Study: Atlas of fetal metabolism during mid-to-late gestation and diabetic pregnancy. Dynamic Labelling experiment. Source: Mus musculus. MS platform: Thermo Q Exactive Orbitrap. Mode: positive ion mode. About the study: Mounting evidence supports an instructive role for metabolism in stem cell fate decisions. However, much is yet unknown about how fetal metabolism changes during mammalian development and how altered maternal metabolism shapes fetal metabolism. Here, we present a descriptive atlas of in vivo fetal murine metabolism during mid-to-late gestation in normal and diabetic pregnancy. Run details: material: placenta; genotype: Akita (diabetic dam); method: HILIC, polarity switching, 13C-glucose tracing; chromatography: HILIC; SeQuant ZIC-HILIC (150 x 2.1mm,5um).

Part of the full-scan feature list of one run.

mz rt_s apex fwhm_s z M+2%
144.982 1385 9.9e4 23 - -
91.055 1385 9.5e4 13 - -
194.114 1385 8.4e4 13 - -
158.154 1385 7.3e4 16 - -
163.075 1385 6.8e4 13 - -
173.117 1385 6.6e4 17 - -
170.117 1385 5.1e4 13 - -
211.169 1385 4.9e4 13 - -
193.158 1385 4.8e4 13 - -
146.980 1385 4.7e4 23 - -
335.124 1385 4.0e4 13 - -
117.070 1385 3.7e4 20 - -
153.091 1385 3.7e4 13 - -
280.263 1385 3.4e4 10 - -
135.080 1385 3.2e4 13 - -
219.098 1385 3.2e4 13 - -
222.148 1385 3.1e4 13 - -
214.179 1385 3.0e4 13 - -
186.185 1385 3.0e4 16 - -
125.096 1385 2.9e4 17 - -
272.257 1385 2.9e4 13 - -
119.085 1385 2.7e4 23 - -
175.148 1385 2.6e4 13 - -
142.122 1385 2.5e4 16 - -
137.096 1385 2.4e4 20 - -
212.164 1385 2.3e4 13 - -
198.185 1385 2.3e4 10 - -
166.086 1385 2.2e4 13 - -
197.153 1385 2.2e4 13 - -
362.022 1385 2.1e4 34 - -
188.128 1385 2.1e4 10 - -
357.988 1385 1.8e4 51 - -
183.101 1385 1.8e4 17 - -
107.086 1385 1.8e4 40 - -
121.101 1385 1.8e4 17 - -
226.179 1385 1.7e4 13 - -
197.128 1385 1.6e4 10 - -
209.153 1385 1.6e4 17 - -
168.138 1385 1.6e4 13 - -
137.132 1385 1.5e4 413 - -
133.101 1385 1.4e4 17 - -
152.106 1385 1.1e4 13 - -
181.122 1385 1.1e4 30 - -
169.122 1385 1.1e4 236 - -
251.199 1385 1.0e4 13 - -
223.168 1385 9.6e3 30 - -
284.919 1385 9.1e3 13 - -
103.956 1385 8.8e3 20 - -
171.101 1385 8.5e3 40 - -
186.148 1385 8.3e3 13 - -
129.070 1385 8.0e3 17 - -
139.987 1385 7.4e3 26 - -
238.179 1388 7.8e4 16 - -
95.061 1388 7.1e4 30 - -
310.309 1388 6.9e4 10 - -
282.278 1388 5.8e4 13 - -
360.322 1388 5.0e4 10 - -
228.231 1388 4.4e4 13 - -
125.071 1388 4.2e4 23 - -
210.185 1388 3.4e4 17 - -
172.169 1388 2.9e4 17 - -
336.325 1388 2.7e4 13 - -
156.138 1388 2.3e4 16 - -
196.169 1388 2.0e4 13 - -
112.108 1388 1.8e4 13 - -
154.122 1388 1.8e4 13 - -
169.133 1388 1.5e4 23 - -
144.138 1388 1.5e4 20 - -
209.059 1388 1.5e4 10 - -
166.122 1388 1.2e4 13 - -
151.086 1388 1.1e4 20 - -
227.211 1388 9.5e3 17 - -
126.055 1388 9.0e3 30 - -
138.091 1388 7.3e3 47 - -
165.102 1388 6.9e3 13 - -
95.086 1391 6.3e4 51 - -
122.096 1391 5.3e4 17 - -
295.069 1391 3.7e4 10 - -
113.109 1391 1.2e4 28 - -
180.101 1391 1.1e4 20 - -
136.112 1391 7.5e3 55 - -
112.108 1395 2.2e4 31 - -
928.754 1395 5.3e3 243 - -
447.346 1395 5.1e3 24 - -
835.754 1395 4.8e3 31 - -
680.478 1398 7.3e4 24 1 13
168.068 1398 4.2e4 65 - -
685.433 1398 3.1e4 24 1 -
341.351 1398 1.5e4 28 - -
158.096 1398 1.1e4 21 - -
418.870 1398 5.1e3 35 - -
246.242 1402 7.4e4 14 - -
274.273 1402 5.0e4 17 1 -
369.382 1402 1.7e4 28 - -
561.827 1402 6.7e3 175 - -
844.772 1402 5.9e3 117 - -
740.782 1402 5.9e3 31 - -
687.799 1402 5.7e3 35 - -
73.716 1402 4.7e3 14 - -
184.063 1402 3.2e3 28 - -
218.211 1405 2.2e4 24 - -
313.320 1405 1.8e4 28 - -
145.076 1405 1.7e4 18 - -
605.791 1405 1.2e4 223 - -
572.803 1405 5.2e3 162 - -
689.773 1405 3.6e3 31 - -
700.764 1405 3.5e3 79 - -
132.101 1405 3.4e3 86 - -
99.081 1405 3.2e3 17 - -
130.122 1408 1.6e4 121 - -
285.289 1408 8.5e3 28 - -
512.502 1408 8.3e3 24 - -
667.790 1408 8.2e3 41 - -
128.940 1408 4.2e3 110 - -
647.456 1412 1.4e4 28 1 -
128.975 1412 4.6e3 86 - -
813.771 1412 3.4e3 28 - -
90.055 1412 2.9e3 72 - -
128.948 1415 4.7e4 107 - -
232.040 1415 7.7e3 69 - -
822.790 1415 5.4e3 219 - -
154.053 1419 6.0e3 66 - -
540.533 1419 5.7e3 38 - -
146.117 1419 4.2e3 162 - -
274.925 1419 4.2e3 117 - -
848.718 1419 3.9e3 49 - -
126.066 1419 3.7e3 83 - -
112.108 1422 1.9e4 38 - -
294.872 1422 2.8e3 42 - -
327.336 1422 2.8e3 45 - -
157.122 1422 2.8e3 21 - -
206.024 1426 7.0e3 73 - -
204.122 1426 4.8e3 100 - -
550.836 1426 4.2e3 213 - -
206.066 1426 2.4e3 21 - -
413.011 1429 1.3e4 59 - -
415.012 1429 1.0e4 62 - -
283.102 1429 3.7e3 202 - -
507.978 1429 3.0e3 69 - -
108.045 1429 2.6e3 17 - -
369.022 1433 7.1e4 59 1 78
157.084 1433 3.5e3 55 - -
315.252 1433 3.1e3 31 - -
299.304 1433 3.0e3 48 - -
625.784 1436 5.8e3 169 - -
446.999 1436 4.2e3 48 - -
136.105 1436 3.4e3 24 - -
554.812 1436 2.8e3 34 - -
95.086 1440 6.4e4 17 - -
112.108 1440 2.4e4 35 - -
448.999 1440 3.0e3 28 - -
300.200 1440 2.4e3 35 - -
413.858 1443 4.4e3 83 - -
793.763 1443 3.7e3 35 - -
153.102 1443 3.2e3 21 - -
185.117 1447 3.1e3 69 - -
213.123 1447 2.9e3 41 - -
165.102 1447 2.4e3 45 - -
244.132 1450 3.4e3 79 - -
552.388 1450 2.8e3 24 - -
866.724 1453 5.0e3 110 - -
165.091 1453 2.8e3 86 - -
447.346 1457 3.6e3 208 - -
120.056 1457 3.1e3 24 - -
404.433 1457 3.1e3 107 - -
370.185 1457 2.8e3 65 - -
462.818 1457 2.7e3 48 - -
152.107 1457 2.6e3 83 - -
253.215 1457 2.4e3 45 - -
266.914 1457 2.2e3 38 - -
156.042 1460 9.5e3 169 - -
336.325 1460 2.8e3 38 - -
800.809 1460 2.4e3 34 - -
371.161 1460 2.3e3 38 - -
950.736 1464 4.2e3 131 - -
226.107 1464 3.3e3 62 - -
121.065 1464 2.4e3 24 - -
186.148 1464 2.4e3 27 - -
88.076 1467 9.8e4 55 - -
112.124 1467 3.8e3 76 - -
888.738 1467 3.1e3 31 - -
299.257 1467 2.5e3 24 - -
711.753 1470 3.8e3 31 - -
884.790 1470 3.5e3 27 - -
121.028 1474 3.2e3 62 - -
529.923 1474 3.2e3 65 - -
249.184 1474 2.6e3 83 - -
659.775 1477 3.2e3 44 - -
160.901 1481 3.6e3 100 - -
355.367 1481 3.3e3 83 - -
150.091 1481 2.8e3 45 - -
156.110 1481 2.5e3 28 - -
79.022 1484 9.8e4 21 - -
95.086 1484 8.6e4 59 - -
128.938 1484 6.1e3 104 - -
822.738 1484 3.3e3 89 - -
241.215 1484 2.9e3 86 - -
87.044 1484 2.9e3 31 - -
88.077 1484 2.8e3 24 - -
112.108 1488 3.8e4 55 - -
